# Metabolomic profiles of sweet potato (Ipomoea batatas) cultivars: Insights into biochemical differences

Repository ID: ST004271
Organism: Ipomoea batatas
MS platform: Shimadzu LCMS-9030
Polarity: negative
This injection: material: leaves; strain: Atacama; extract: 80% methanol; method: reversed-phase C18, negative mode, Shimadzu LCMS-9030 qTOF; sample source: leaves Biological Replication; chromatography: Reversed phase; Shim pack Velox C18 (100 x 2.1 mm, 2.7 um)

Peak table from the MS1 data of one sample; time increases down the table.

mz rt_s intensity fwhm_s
450.262 440 1.2e4 14
378.145 440 4.8e3 6
978.436 440 4.6e3 8
447.801 440 1.1e4 12
448.691 440 6.9e3 12
448.765 440 4.8e3 14
447.648 440 7.2e3 6
448.089 440 5.7e3 13
448.619 441 5.3e3 13
447.159 441 6.4e3 2
547.178 441 1.3e5 13
917.495 441 2.9e4 13
509.289 442 4.9e3 7
448.717 442 4.4e3 15
396.117 442 5.9e3 9
919.502 443 4.6e3 12
566.152 443 1.5e4 12
447.624 443 9.0e3 11
435.253 444 1.9e4 14
608.095 444 4.6e3 13
883.513 444 4.6e3 10
568.151 444 6.6e3 12
567.155 445 5.6e3 13
339.200 445 1.8e4 14
447.169 445 6.0e3 2
447.559 446 8.0e3 4
447.176 446 4.9e3 3
280.174 446 5.3e3 3
521.162 447 3.3e4 14
605.242 447 4.5e3 9
869.497 447 3.9e4 14
891.479 448 1.6e4 15
522.165 448 1.1e4 14
843.482 448 9.5e3 7
519.214 448 4.5e3 10
421.237 448 4.8e5 17
461.268 448 2.8e4 11
892.483 448 7.3e3 15
865.463 449 4.7e3 8
942.586 449 4.4e3 7
877.404 450 6.5e3 12
968.602 450 6.9e3 17
566.347 451 1.4e4 9
489.224 451 1.2e4 13
831.505 453 1.8e4 24
815.501 454 6.7e3 26
398.133 456 9.7e3 6
134.894 456 6.1e3 15
715.372 456 8.1e3 6
642.398 456 8.0e3 5
380.161 456 5.3e3 6
379.159 457 1.4e4 6
523.177 457 1.1e4 7
255.174 457 6.1e3 5
423.252 457 2.9e5 11
491.240 458 1.4e4 11
509.290 461 4.9e3 8
549.194 467 7.8e3 12
281.181 468 5.6e3 3
449.268 468 2.6e5 12
281.185 469 5.5e3 5
517.256 469 1.5e4 13
594.397 470 5.9e3 6
374.133 470 6.0e3 6
442.167 470 5.0e3 8
355.159 470 1.3e4 7
619.258 480 1.7e4 7
381.175 480 7.5e3 7
959.597 480 6.1e3 10
100.933 481 9.5e3 25
468.183 481 6.7e3 6
116.928 481 1.0e4 83
144.923 481 6.8e3 38
709.482 481 1.5e4 9
708.471 481 6.2e3 8
463.284 482 5.4e3 5
311.202 482 4.8e3 7
707.468 482 1.3e4 10
515.279 482 1.4e4 6
409.312 483 6.2e3 7
476.287 483 5.5e3 6
115.920 484 1.2e4 13
475.284 484 1.9e4 6
443.248 486 9.6e3 4
479.225 486 6.3e3 4
473.284 487 2.3e4 11
591.263 488 4.6e4 5
776.547 509 9.4e3 16
872.522 509 9.4e3 15
409.312 509 6.3e3 5
786.576 510 1.6e4 16
740.570 510 5.1e3 15
383.190 515 8.4e3 7
477.299 521 8.9e3 14
669.452 523 1.1e4 27
705.452 523 6.9e3 34
670.455 524 4.7e3 18
409.312 534 5.6e4 5
685.483 554 2.6e4 75
686.486 557 1.1e4 76
695.467 563 1.1e4 27
355.322 565 1.3e4 6
756.528 572 4.5e3 6
659.467 590 5.7e3 60
832.618 604 4.8e3 17
971.553 609 7.9e3 7
982.585 609 1.8e4 7
981.582 610 3.0e4 7
972.556 610 4.4e3 7
833.520 617 1.9e4 33
834.524 618 9.7e3 31
826.532 622 6.8e3 13
758.544 622 8.1e4 14
748.515 622 3.8e4 14
844.490 622 1.5e4 13
712.539 622 2.4e4 14
810.515 622 6.3e3 14
713.542 623 1.1e4 14
683.467 628 3.0e4 48
684.471 634 1.3e4 48
686.486 657 9.5e3 25
693.451 661 4.8e3 15
190.928 698 1.3e4 27
336.859 698 1.0e4 18
326.830 701 4.5e3 17
146.938 702 8.5e3 27
308.864 703 5.2e3 18
307.856 704 4.7e3 29
